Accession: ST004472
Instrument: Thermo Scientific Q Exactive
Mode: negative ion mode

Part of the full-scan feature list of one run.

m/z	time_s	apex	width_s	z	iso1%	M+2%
586.177	678	5.7e4	10	-	-	-
443.130	678	5.6e4	20	-	-	-
211.882	678	5.1e4	48	-	-	-
414.129	678	4.5e4	10	-	-	-
320.028	678	4.4e4	16	-	-	-
468.099	678	4.1e4	10	-	-	-
247.990	678	4.0e4	10	-	-	-
119.050	680	2.7e5	27	-	-	-
338.056	680	2.3e5	20	-	-	-
284.051	680	1.3e5	22	1	13	-
143.021	680	8.4e4	74	-	-	-
213.013	680	4.7e4	19	-	-	-
580.160	680	4.6e4	9	-	-	-
322.078	681	1.7e5	23	1	13	14
181.063	681	1.1e5	27	-	-	-
236.971	681	1.0e5	36	-	-	-
420.059	681	7.8e4	22	-	-	-
179.989	683	3.6e5	26	1	10	-
361.140	683	1.3e5	22	1	23	-
254.035	683	9.8e4	11	-	-	-
360.038	683	4.3e4	20	-	-	-
252.038	684	1.4e5	10	-	-	-
420.188	684	1.1e5	11	1	25	-
129.038	684	9.7e4	20	-	-	-
281.054	684	7.2e4	10	-	-	-
101.981	684	5.7e4	74	-	-	-
225.019	684	5.3e4	9	-	-	-
227.016	684	4.4e4	9	-	-	-
202.048	685	4.2e5	22	1	10	-
180.144	685	2.8e5	10	-	-	-
184.032	685	2.5e5	11	-	-	-
157.013	685	1.5e5	10	-	-	-
216.043	685	1.3e5	13	-	-	-
141.071	685	1.2e5	25	-	-	-
77.015	685	1.0e5	7	-	-	-
239.115	685	7.4e4	7	-	-	-
129.994	685	5.9e4	9	-	-	-
217.106	685	5.8e4	25	-	-	-
94.018	685	5.7e4	7	-	-	-
148.906	685	5.3e4	59	-	-	-
121.036	685	4.7e4	7	-	-	-
218.040	685	4.3e4	10	-	-	-
120.041	687	1.0e5	7	-	-	-
97.965	687	6.4e4	9	-	-	-
275.091	687	5.2e4	10	-	-	-
242.041	687	4.2e4	10	-	-	-
131.991	687	4.2e4	9	-	-	-
234.975	688	2.5e5	47	-	-	-
279.057	688	2.0e5	10	-	-	-
299.006	688	1.4e5	41	-	-	-
220.996	688	1.2e5	39	-	-	-
283.028	688	1.1e5	41	-	-	-
306.076	688	1.1e5	11	-	-	-
127.001	688	8.3e4	47	-	-	-
359.014	688	6.0e4	29	-	-	-
159.010	688	5.8e4	10	-	-	-
374.992	688	5.6e4	16	-	-	-
314.945	688	5.1e4	39	-	-	-
77.015	690	1.3e5	6	-	-	-
236.024	691	7.5e4	23	-	-	-
215.128	691	4.9e4	6	-	-	-
122.024	691	4.9e4	69	-	-	-
254.170	693	3.7e5	8	-	-	-
281.039	693	2.7e5	8	-	-	-
146.046	693	2.6e5	7	-	-	-
132.982	693	1.7e5	16	-	-	-
134.061	693	1.3e5	11	-	-	-
501.215	693	1.1e5	8	-	-	-
380.163	693	9.3e4	7	-	-	-
383.137	693	9.2e4	7	-	-	-
148.040	693	9.1e4	41	-	-	-
152.071	693	5.9e4	8	-	-	-
228.087	693	5.6e4	7	-	-	-
181.014	693	5.1e4	6	-	-	-
278.064	693	4.2e4	8	-	-	-
229.008	693	4.1e4	20	-	-	-
108.021	694	1.4e5	8	-	-	-
495.228	694	1.4e5	6	-	-	-
132.030	694	1.4e5	7	-	-	-
360.152	694	1.2e5	7	-	-	-
432.083	694	1.2e5	10	-	-	-
263.016	694	1.1e5	7	-	-	-
182.057	694	1.1e5	6	-	-	-
223.024	694	1.1e5	6	-	-	-
94.030	694	1.0e5	11	-	-	-
237.091	694	1.0e5	6	-	-	-
156.121	694	1.0e5	7	-	-	-
86.024	694	8.5e4	40	-	-	-
393.130	694	7.8e4	6	-	-	-
182.009	694	7.7e4	8	-	-	-
201.113	694	7.1e4	10	-	-	-
109.029	694	7.1e4	7	-	-	-
221.066	694	6.5e4	11	-	-	-
370.026	694	5.9e4	6	-	-	-
115.003	694	5.2e4	20	-	-	-
354.032	694	4.8e4	10	-	-	-
82.030	694	4.7e4	23	-	-	-
426.072	694	4.7e4	7	-	-	-
425.007	694	4.6e4	7	-	-	-
141.030	694	4.3e4	24	-	-	-
192.030	694	4.2e4	13	-	-	-
208.985	695	3.1e5	7	-	-	-
126.019	695	2.8e5	13	-	-	-
199.055	695	2.7e5	23	1	19	-
221.951	695	2.3e5	10	-	-	-
232.038	695	2.1e5	8	-	-	-
327.063	695	1.6e5	7	-	-	-
111.020	695	1.6e5	20	-	-	-
77.015	695	1.3e5	27	-	-	-
232.050	695	9.4e4	18	-	-	-
215.837	695	8.5e4	40	-	-	-
112.937	695	8.5e4	7	-	-	-
336.134	695	7.9e4	7	-	-	-
137.024	695	7.9e4	102	-	-	-
234.035	695	7.8e4	6	-	-	-
96.960	695	7.2e4	6	-	-	-
136.007	695	6.6e4	8	-	-	-
154.965	695	5.8e4	6	-	-	-
168.981	695	5.3e4	6	-	-	-
414.129	695	4.7e4	7	-	-	-
112.104	695	4.4e4	8	-	-	-
420.104	697	3.7e5	7	1	21	-
334.137	697	2.2e5	8	-	-	-
281.107	697	2.1e5	14	1	14	-
108.029	697	1.4e5	11	-	-	-
181.966	697	9.4e4	7	-	-	-
166.014	697	8.2e4	48	-	-	-
79.957	697	7.8e4	6	-	-	-
398.123	697	7.2e4	14	-	-	-
122.024	697	6.7e4	28	-	-	-
297.145	697	6.1e4	7	-	-	-
560.164	697	5.7e4	8	-	-	-
251.097	697	5.6e4	14	-	-	-
199.097	697	5.2e4	11	-	-	-
254.020	697	5.1e4	8	-	-	-
177.092	697	4.2e4	30	-	-	-
135.045	698	2.0e5	75	-	-	-
274.061	698	1.8e5	18	-	-	-
258.083	698	1.8e5	18	-	-	-
393.086	698	1.8e5	8	-	-	-
81.045	698	1.5e5	8	-	-	-
319.127	698	1.4e5	11	-	-	-
155.082	698	1.2e5	10	-	-	-
179.990	698	1.1e5	15	-	-	-
125.035	698	1.0e5	7	-	-	-
103.003	698	1.0e5	30	-	-	-
95.980	698	9.7e4	28	-	-	-
313.119	698	9.5e4	15	-	-	-
294.029	698	8.2e4	13	-	-	-
180.030	698	7.6e4	23	-	-	-
190.039	698	6.6e4	20	-	-	-
247.990	698	6.5e4	28	-	-	-
395.082	698	6.3e4	10	-	-	-
352.212	698	6.0e4	14	-	-	-
214.832	698	5.9e4	15	-	-	-
137.891	698	5.7e4	26	-	-	-
263.082	698	5.7e4	8	-	-	-
145.050	698	5.7e4	70	-	-	-
463.107	698	5.7e4	10	-	-	-
379.091	698	5.0e4	8	-	-	-
180.037	698	4.6e4	23	-	-	-
107.050	698	4.5e4	37	-	-	-
123.946	698	4.4e4	13	-	-	-
442.086	698	4.0e4	8	-	-	-
379.112	700	3.0e5	10	-	-	-
233.150	700	1.8e5	10	-	-	-
96.970	700	1.6e5	25	-	-	-
349.091	700	1.6e5	10	-	-	-
292.033	700	1.6e5	14	-	-	-
315.113	700	1.2e5	10	-	-	-
236.105	700	1.2e5	24	-	-	-
192.061	700	1.1e5	8	-	-	-
221.154	700	9.7e4	20	-	-	-
214.048	700	9.7e4	11	-	-	-
215.996	700	9.4e4	11	-	-	-
352.093	700	8.9e4	6	-	-	-
180.041	700	7.8e4	6	-	-	-
415.067	700	7.4e4	8	-	-	-
205.004	700	5.9e4	10	-	-	-
110.025	700	5.8e4	21	-	-	-
351.087	700	5.4e4	11	-	-	-
331.118	700	5.3e4	10	-	-	-
129.019	700	4.6e4	15	-	-	-
113.061	700	4.5e4	15	-	-	-
119.975	700	3.9e4	8	-	-	-
255.132	701	4.2e5	11	1	12	-
254.106	701	1.8e5	13	-	-	-
174.030	701	1.8e5	20	-	-	-
99.926	701	1.3e5	25	-	-	-
200.054	701	1.1e5	14	-	-	-
236.096	701	9.9e4	13	-	-	-
173.004	701	7.9e4	17	-	-	-
100.933	701	6.9e4	11	-	-	-
80.916	701	6.6e4	37	-	-	-
425.123	701	6.5e4	13	-	-	-
236.063	701	6.3e4	13	-	-	-
289.108	701	5.2e4	10	-	-	-
78.919	701	4.8e4	30	-	-	-
146.082	701	4.6e4	14	-	-	-
295.125	701	4.4e4	10	-	-	-
